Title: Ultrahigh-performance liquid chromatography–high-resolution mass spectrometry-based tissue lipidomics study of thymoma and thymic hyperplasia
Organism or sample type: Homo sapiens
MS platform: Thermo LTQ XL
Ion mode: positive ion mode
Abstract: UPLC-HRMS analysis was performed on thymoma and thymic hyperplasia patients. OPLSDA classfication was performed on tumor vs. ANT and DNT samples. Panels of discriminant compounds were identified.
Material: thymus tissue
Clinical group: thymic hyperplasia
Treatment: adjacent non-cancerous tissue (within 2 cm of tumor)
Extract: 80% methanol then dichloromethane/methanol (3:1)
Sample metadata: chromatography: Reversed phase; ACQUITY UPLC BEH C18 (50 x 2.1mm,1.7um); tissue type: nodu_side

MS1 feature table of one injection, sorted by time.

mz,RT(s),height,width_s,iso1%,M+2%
837.681,862,1.7e4,7,36,-
858.634,862,1.3e4,7,-,-
872.636,863,5.1e4,9,52,17
811.671,863,2.9e4,4,-,-
894.693,863,1.9e4,21,-,-
876.683,864,5.1e4,11,56,-
900.727,864,1.8e4,30,-,-
815.738,864,1.8e4,8,-,-
814.647,864,1.7e4,12,55,-
927.746,864,1.7e4,22,-,-
199.956,864,1.5e4,14,-,-
789.548,864,1.6e4,63,-,-
816.573,864,1.4e4,40,-,-
767.658,864,1.3e4,23,-,-
385.343,864,1.2e4,19,-,-
800.653,865,2.3e4,16,-,-
789.702,865,1.6e4,6,-,-
758.570,865,1.5e4,50,-,-
339.345,866,3.1e4,32,-,-
766.655,867,3.4e4,26,-,-
850.665,867,2.2e4,8,48,-
598.576,867,1.6e4,53,-,-
814.635,867,1.2e4,13,-,-
801.626,868,2.0e4,6,35,-
199.953,868,1.5e4,5,-,-
752.639,868,1.5e4,31,-,-
608.597,868,1.3e4,7,-,-
868.603,868,1.1e4,20,-,-
811.669,869,2.2e4,11,-,-
792.671,871,2.7e4,20,55,-
926.743,871,2.5e4,28,-,-
823.664,871,2.3e4,9,56,-
871.646,871,1.4e4,9,-,-
909.714,872,2.0e4,24,-,-
764.639,872,1.6e4,55,-,-
801.712,873,2.5e4,8,-,-
801.656,873,1.7e4,8,-,-
679.670,873,1.4e4,7,-,-
616.603,873,1.2e4,10,-,-
814.714,873,1.2e4,10,-,-
833.709,873,1.1e4,10,-,-
656.594,874,1.6e4,7,54,-
812.695,874,1.2e4,13,-,-
829.687,875,3.6e4,9,-,-
906.764,875,1.7e4,17,-,-
920.754,875,1.7e4,48,-,-
946.769,875,1.5e4,54,-,-
812.542,875,1.5e4,40,-,-
734.569,875,1.3e4,53,-,-
199.953,875,1.3e4,17,-,-
904.714,876,3.5e4,10,58,18
776.653,876,3.0e4,8,51,44
666.602,876,1.4e4,9,-,-
384.338,878,2.2e4,5,-,-
663.453,878,2.0e4,43,-,-
614.571,878,2.0e4,20,-,-
826.666,878,1.9e4,20,44,-
935.730,878,1.7e4,23,75,-
645.542,878,1.6e4,7,40,-
384.364,878,1.2e4,14,-,-
384.360,878,2.7e4,9,-,-
384.334,878,2.3e4,9,-,-
908.731,878,1.5e4,8,-,-
876.728,878,1.2e4,17,-,-
921.757,878,1.1e4,21,-,-
808.621,879,8.7e4,7,43,-
1015.973,879,2.3e4,7,47,-
656.582,879,2.0e4,27,-,-
654.615,879,1.1e4,7,-,-
677.692,880,4.9e4,6,34,-
1136.801,880,1.5e4,7,67,-
580.602,880,1.4e4,7,-,-
780.634,881,2.0e4,39,-,-
338.332,881,1.5e4,21,-,-
651.676,882,9.9e4,7,35,9
989.957,882,4.8e4,7,63,26
798.681,882,2.6e4,6,-,-
1011.938,882,1.1e4,7,77,-
681.483,883,4.5e4,41,21,-
708.511,883,4.2e4,23,48,14
628.600,883,2.8e4,7,28,-
814.559,883,1.9e4,39,-,-
431.411,883,1.8e4,19,-,-
384.330,883,1.2e4,12,-,-
902.744,884,7.7e4,21,-,-
828.684,884,5.9e4,16,-,-
810.637,884,4.8e4,9,49,14
815.721,884,1.2e4,10,-,-
658.648,884,1.2e4,6,-,-
954.774,884,1.1e4,44,-,-
928.759,885,5.7e4,47,77,-
958.805,885,2.0e4,17,-,-
907.698,885,1.2e4,11,-,-
903.746,887,3.9e4,21,-,-
860.636,887,2.1e4,8,46,-
956.790,887,2.0e4,38,61,-
784.622,888,5.1e4,17,45,15
920.708,888,2.2e4,10,44,-
804.706,888,1.3e4,7,-,-
844.678,889,9.9e4,11,46,11
815.666,889,7.9e4,7,38,13
816.665,889,4.2e4,10,25,41
384.336,889,2.6e4,6,-,-
974.747,889,1.4e4,6,52,-
674.643,889,1.2e4,7,-,-
894.693,890,6.4e4,7,50,-
885.661,890,4.2e4,11,55,-
880.715,890,2.5e4,11,53,-
772.273,890,1.1e4,14,56,-
837.681,891,1.0e5,7,54,-
203.928,891,1.8e4,9,-,-
853.654,891,1.7e4,7,60,-
721.644,891,1.6e4,39,53,-
899.652,891,1.2e4,12,-,-
338.332,891,1.2e4,31,-,-
238.095,891,1.1e4,81,-,-
816.734,892,3.4e4,6,25,-
102.091,892,9.8e4,123,-,-
708.612,892,3.5e4,11,33,-
682.597,892,3.0e4,9,44,-
815.757,892,2.6e4,9,53,-
198.079,892,2.3e4,19,-,-
199.954,892,1.5e4,13,-,-
630.617,893,4.7e4,13,47,-
1053.949,893,2.5e4,12,53,24
686.584,893,1.6e4,14,44,-
815.815,893,1.1e4,8,-,-
670.610,894,8.6e4,12,34,-
693.687,894,6.1e4,10,44,9
1031.967,894,3.1e4,14,67,30
815.639,894,1.8e4,15,55,-
734.628,894,1.7e4,7,45,-
870.694,895,7.0e4,17,50,-
848.627,895,1.3e4,29,-,-
828.645,896,3.0e4,7,47,-
384.336,896,2.7e4,20,-,-
912.733,896,1.4e4,22,-,-
948.785,897,1.6e4,22,-,-
852.646,897,1.5e4,7,-,-
251.144,898,1.6e4,57,-,-
199.955,898,1.3e4,14,-,-
923.772,898,1.2e4,27,-,-
906.258,899,5.2e4,7,69,63
812.697,900,6.2e4,7,-,-
815.726,900,4.8e4,7,-,-
908.779,900,1.8e4,13,-,-
665.691,900,1.2e4,7,-,-
910.747,901,3.3e4,12,62,-
884.732,901,3.3e4,10,47,-
815.678,902,3.7e4,7,-,-
815.746,902,2.0e4,3,-,-
880.759,902,1.4e4,19,-,-
938.777,902,1.3e4,11,-,-
843.732,903,1.1e4,9,65,-
818.718,905,4.6e4,7,27,-
922.770,905,1.8e4,22,-,-
831.720,905,1.3e4,7,-,-
949.787,905,1.3e4,11,71,-
794.686,905,1.6e4,26,-,-
961.824,905,1.5e4,22,32,-
104.070,905,1.3e4,12,-,-
906.729,906,1.4e4,18,82,-
636.628,907,2.5e4,7,55,-
911.731,909,2.6e4,21,-,-
909.714,909,2.5e4,16,-,-
959.809,909,1.7e4,20,-,-
937.745,909,1.7e4,22,59,-
878.743,909,1.6e4,33,61,-
804.683,909,1.5e4,15,61,-
960.821,910,2.5e4,17,-,-
662.644,910,2.1e4,9,53,-
199.957,910,1.1e4,6,-,-
880.715,911,5.7e4,9,48,16
908.791,911,2.5e4,11,42,-
812.652,911,1.8e4,13,49,-
910.716,912,1.3e4,17,-,-
925.687,912,1.1e4,13,-,-
123.055,913,5.7e4,324,-,-
830.699,913,3.2e4,9,-,-
958.806,913,2.4e4,22,-,-
660.664,913,1.4e4,10,-,-
647.557,913,1.3e4,43,34,-
684.613,914,2.5e4,20,-,-
786.636,914,2.0e4,8,46,-
760.644,914,1.1e4,22,-,-
384.337,915,2.4e4,31,-,-
223.149,915,1.2e4,73,-,-
915.784,916,4.0e4,22,-,-
856.714,916,3.7e4,17,56,-
125.107,916,1.7e4,67,-,-
642.603,917,3.8e4,23,34,-
679.706,917,3.0e4,8,39,-
860.732,917,1.4e4,37,-,-
1017.987,917,1.1e4,7,87,-
137.046,918,2.2e4,63,-,-
384.364,918,1.7e4,8,-,-
685.615,918,1.1e4,20,-,-
914.781,919,7.2e4,22,-,-
736.644,919,5.0e4,9,48,-
710.628,919,2.9e4,10,38,-
846.291,919,1.7e4,16,83,50
890.723,920,3.2e4,7,-,-
103.122,920,1.5e4,36,-,-
764.675,920,1.4e4,12,55,-
886.750,921,7.2e4,13,61,-
872.710,921,4.6e4,13,52,19
846.694,921,1.5e4,12,64,30
648.665,922,1.5e4,6,35,-
650.645,923,1.0e5,6,32,7
912.764,923,5.4e4,17,56,-
940.795,923,2.2e4,17,62,-
922.724,923,1.7e4,11,58,-
198.076,923,1.5e4,6,-,-
980.276,923,1.4e4,5,95,52
843.731,924,7.0e4,13,47,15
898.725,925,1.6e4,17,61,-
429.397,925,1.4e4,9,-,-
788.674,926,2.9e4,15,43,-
762.660,926,2.7e4,15,51,-
830.663,927,5.6e4,7,43,11
170.066,928,4.5e4,122,-,-
842.721,928,1.8e4,8,-,-
814.692,929,8.7e4,8,-,-
221.060,931,2.2e4,63,-,-
130.159,931,2.1e4,63,-,-
896.738,931,1.1e4,17,-,-
944.826,932,1.6e4,33,75,-
311.014,933,7.7e4,118,-,-
916.797,934,8.3e4,23,56,-
889.768,934,4.0e4,41,-,-
436.341,934,1.9e4,70,-,-
840.707,935,2.9e4,13,68,-
895.736,935,1.5e4,14,-,-
862.749,936,2.1e4,49,-,-
866.722,938,4.0e4,13,59,16
250.956,938,2.9e4,115,-,-
888.766,939,8.5e4,39,-,-
920.769,939,6.6e4,8,62,15
104.107,939,2.3e4,60,-,-
920.310,939,2.1e4,18,84,60
384.337,940,2.9e4,15,33,-
913.668,940,2.3e4,7,75,16
897.693,940,2.1e4,7,61,23
384.363,940,2.1e4,5,33,-
863.752,940,1.3e4,45,-,-
429.418,940,1.2e4,40,-,-
429.391,940,1.1e4,8,-,-
942.811,941,2.0e4,17,67,-
738.660,943,5.5e4,11,46,-
407.332,943,5.4e4,62,-,-
712.644,943,3.3e4,13,34,9
457.436,943,2.3e4,50,-,-
189.102,944,5.4e4,126,-,-
792.708,944,3.8e4,7,38,9
769.631,944,1.1e4,7,41,-
122.096,947,1.8e4,68,-,-
198.085,947,1.6e4,6,-,-
844.739,950,8.7e4,8,46,12
116.143,950,6.4e4,60,4,-
103.131,950,5.1e4,70,-,-
116.070,950,4.6e4,91,-,-
821.662,950,2.4e4,9,56,-
837.636,950,1.6e4,9,63,-
102.091,953,9.0e4,15,-,-
918.811,953,5.2e4,48,54,-
113.107,953,1.8e4,59,-,-
865.767,953,1.8e4,27,-,-
863.652,953,1.6e4,8,67,-
871.758,954,3.6e4,11,20,-
847.677,954,2.4e4,7,59,-
752.676,954,1.5e4,24,-,-
384.335,956,2.7e4,13,-,-
189.097,956,1.9e4,75,-,-
894.790,956,1.7e4,10,61,-
899.710,956,9.0e4,9,61,16
873.694,956,3.5e4,11,60,28
915.684,957,8.9e4,9,57,14
116.143,957,6.7e4,17,-,-
864.765,957,2.8e4,35,-,-
908.748,957,2.4e4,15,68,27
102.534,957,2.2e4,6,-,-
996.328,957,1.6e4,12,77,-
198.083,957,1.6e4,12,-,-
779.694,957,1.4e4,18,-,-
892.752,957,1.4e4,5,-,-
944.769,958,3.6e4,8,70,21
918.754,958,3.2e4,17,63,-
889.668,958,2.8e4,12,68,-
871.744,958,1.3e4,10,-,-
802.764,959,4.7e4,7,48,12
427.389,959,1.3e4,77,-,-
485.467,960,1.8e4,42,-,-
898.777,960,1.5e4,10,-,-
994.329,961,2.2e4,12,96,-
830.723,961,1.4e4,15,53,-
230.175,963,1.5e4,25,-,-
452.384,963,1.2e4,42,-,-
795.728,965,1.5e4,7,-,-
199.955,965,1.3e4,10,-,-
856.738,966,3.5e4,9,55,-
740.676,967,6.0e4,11,40,-
882.753,967,2.9e4,12,49,-
839.651,967,2.8e4,6,54,-
797.663,967,2.0e4,7,59,-
813.636,967,1.8e4,7,46,-
847.756,968,8.0e4,7,22,-
823.677,968,2.4e4,11,52,-
778.691,968,2.3e4,19,-,-
949.804,968,2.3e4,6,-,-
102.310,968,1.8e4,5,-,-
804.707,969,1.9e4,17,-,-
821.730,969,1.8e4,10,-,-
866.783,969,1.4e4,16,65,-
163.227,970,8.7e4,6,-,-
874.777,970,2.7e4,10,-,-
865.669,971,3.8e4,7,47,-
893.799,971,3.6e4,17,41,25
849.694,971,3.1e4,12,73,-
599.503,971,1.2e4,9,-,-
940.794,973,1.7e4,13,-,-
224.196,973,1.7e4,10,-,-
914.780,973,1.6e4,16,-,-
1150.884,973,1.3e4,5,67,-
921.829,973,1.2e4,44,-,-
892.796,974,5.9e4,23,-,-
897.806,974,3.3e4,10,40,-
102.757,974,3.1e4,13,16,-
1069.350,974,1.7e4,10,81,55
217.692,974,1.5e4,11,-,-
912.774,974,1.2e4,11,52,-
871.815,974,1.1e4,11,-,-
244.191,974,1.1e4,18,-,-
901.724,975,1.0e5,14,64,-
891.684,975,9.3e4,12,63,-
338.331,975,2.1e4,26,-,-
901.793,975,2.1e4,6,-,-
338.329,975,1.5e4,14,-,-
938.791,975,1.5e4,10,48,-
974.817,975,1.4e4,15,-,-
870.799,976,4.6e4,9,60,-
870.712,976,2.9e4,13,55,-
870.702,976,2.4e4,8,65,-
870.823,976,2.2e4,7,-,-
896.842,976,2.1e4,8,61,-
896.715,976,2.0e4,8,72,-
870.682,976,1.5e4,15,69,-
871.703,976,1.3e4,8,-,-
870.635,976,1.1e4,8,-,-
804.781,978,5.2e4,7,56,14
1068.347,978,1.6e4,11,-,-
384.336,979,3.1e4,32,-,-
445.367,979,2.9e4,11,34,-
897.728,979,2.0e4,14,-,-
1134.890,979,1.7e4,8,65,32
870.812,979,1.6e4,7,-,-
780.708,980,7.1e4,15,54,12
754.692,980,2.3e4,19,58,-
384.369,980,1.3e4,13,-,-
384.323,980,1.2e4,19,-,-
912.800,982,1.5e4,14,77,-
806.724,982,8.9e4,14,49,10
832.740,982,8.1e4,12,48,-
163.339,982,4.1e4,4,-,-
943.713,982,1.6e4,7,57,-
976.833,982,1.6e4,6,72,27
102.534,983,7.2e4,6,-,-
163.228,983,6.8e4,6,-,-
102.645,983,4.1e4,6,-,-
384.336,983,3.1e4,30,-,-
910.783,983,1.8e4,13,47,-
927.739,983,1.4e4,9,93,-
273.494,983,1.1e4,23,-,-
790.674,984,1.1e4,13,-,-
841.668,985,2.3e4,10,61,-
799.679,985,1.6e4,7,-,-
1122.890,985,1.3e4,11,72,-
429.395,985,1.1e4,5,-,-
768.707,986,7.0e4,13,56,-
851.710,986,6.6e4,13,55,-
846.731,986,4.0e4,8,61,-
825.694,986,3.9e4,8,41,-
385.360,986,1.1e4,13,-,-
820.697,986,1.1e4,4,-,-
867.685,987,4.2e4,13,48,21
847.797,987,2.7e4,9,-,-
282.280,988,2.3e4,104,-,-
873.013,989,1.2e4,8,-,-
873.852,990,4.6e4,7,-,-
873.693,990,4.1e4,7,-,-
1152.898,990,2.4e4,7,63,-
218.446,990,2.2e4,10,-,-
855.738,990,2.0e4,11,51,-
905.745,990,1.9e4,15,-,-
429.497,990,1.8e4,7,-,-
872.986,990,1.5e4,11,54,-
966.365,990,1.5e4,10,-,-
618.477,990,1.4e4,5,-,-
873.626,990,1.3e4,8,-,-
339.334,990,1.2e4,13,-,-
873.807,991,6.6e4,12,-,-
